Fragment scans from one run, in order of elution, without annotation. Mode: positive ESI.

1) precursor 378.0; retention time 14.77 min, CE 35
309.9 100

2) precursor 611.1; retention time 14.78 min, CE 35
195.0 13
196.0 6
307.1 9
317.1 12
366.3 11
369.2 11
397.3 44
398.3 94
399.3 13
425.1 8
437.2 12
443.1 28
448.2 45
449.2 100
450.2 17
578.3 31
579.3 7
593.2 6

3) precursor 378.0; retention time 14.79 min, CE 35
310.0 100

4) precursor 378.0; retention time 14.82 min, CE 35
310.0 100

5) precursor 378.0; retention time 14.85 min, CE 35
310.0 100

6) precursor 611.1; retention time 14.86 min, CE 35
195.1 15
236.2 7
307.2 8
317.1 10
366.2 11
369.2 10
397.2 47
398.3 100
399.3 12
425.1 10
436.2 7
437.2 12
443.1 24
448.2 39
449.2 96
450.2 17
578.3 37
593.2 7

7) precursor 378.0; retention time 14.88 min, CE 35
310.0 100

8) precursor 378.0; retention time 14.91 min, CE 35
310.0 100

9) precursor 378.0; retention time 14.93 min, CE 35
309.9 100

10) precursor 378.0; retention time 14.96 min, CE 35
310.0 100

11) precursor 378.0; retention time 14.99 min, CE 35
310.0 100

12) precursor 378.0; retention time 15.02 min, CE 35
309.9 100

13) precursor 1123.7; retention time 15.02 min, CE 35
863.5 3
898.6 2
948.6 1
994.6 7
1037.6 5
1061.7 2
1065.6 100
1066.7 3
1095.6 4
1105.7 24

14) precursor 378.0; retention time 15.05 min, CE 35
310.0 100

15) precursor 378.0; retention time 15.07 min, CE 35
309.9 100

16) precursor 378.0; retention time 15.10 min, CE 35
310.0 100

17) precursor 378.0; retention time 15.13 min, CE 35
310.0 100

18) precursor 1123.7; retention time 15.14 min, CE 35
863.6 2
898.6 2
948.7 1
994.6 7
1037.6 4
1061.7 2
1065.6 100
1066.6 3
1095.7 4
1105.7 25

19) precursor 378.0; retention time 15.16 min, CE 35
310.0 100

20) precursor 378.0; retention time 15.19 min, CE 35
310.0 100

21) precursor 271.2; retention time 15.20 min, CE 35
135.0 3
150.0 17
152.2 39
175.1 6
176.2 9
184.0 6
197.1 2
209.2 5
219.1 16
225.2 6
227.2 100
229.4 2
230.1 2
237.1 51
243.1 2
253.1 7
261.7 2
262.4 3

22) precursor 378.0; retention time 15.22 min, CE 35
310.0 100

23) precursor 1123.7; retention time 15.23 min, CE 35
863.4 3
898.6 2
948.6 1
994.6 8
1037.6 4
1061.6 2
1065.6 100
1066.7 3
1095.6 3
1105.7 26
1106.6 1

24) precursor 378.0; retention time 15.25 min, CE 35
310.0 100

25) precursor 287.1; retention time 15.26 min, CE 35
106.1 71
107.1 66
125.2 13
185.0 100
203.2 43
213.0 21
214.1 12
225.0 18
227.0 16
233.4 12
234.5 38
241.0 29
243.0 34
245.2 51
251.2 14
268.6 17
269.2 98
277.7 18

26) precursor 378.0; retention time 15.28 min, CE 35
310.0 100

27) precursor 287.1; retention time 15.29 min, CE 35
106.1 66
107.1 76
125.2 13
177.0 10
185.1 100
213.3 21
217.1 10
219.1 12
227.1 11
233.0 11
234.8 31
236.3 12
241.1 23
243.0 12
245.0 36
259.1 10
269.1 73
278.0 56

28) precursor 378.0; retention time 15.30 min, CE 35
310.0 100

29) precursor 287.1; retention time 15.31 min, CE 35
106.2 35
107.1 41
125.1 18
185.0 100
206.2 11
213.4 16
214.2 11
216.2 12
225.4 26
230.9 13
234.0 24
234.8 19
243.3 21
245.0 20
259.0 13
269.1 38
277.5 17
278.6 22

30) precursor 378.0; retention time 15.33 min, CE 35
310.0 100

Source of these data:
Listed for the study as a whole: Glycyrrhiza glabra, Glycyrrhiza pallidiflora, Glycyrrhiza uralensis
Instrument: LTQ-FT (Thermo Fisher Scientific)
Sample: isolate: KDRI2022_SE34_GU0001; tissue: leaf; organism: Glycyrrhiza uralensis
Study: Comparison of leaf metabolits among Glycyrrhiza species
Accession: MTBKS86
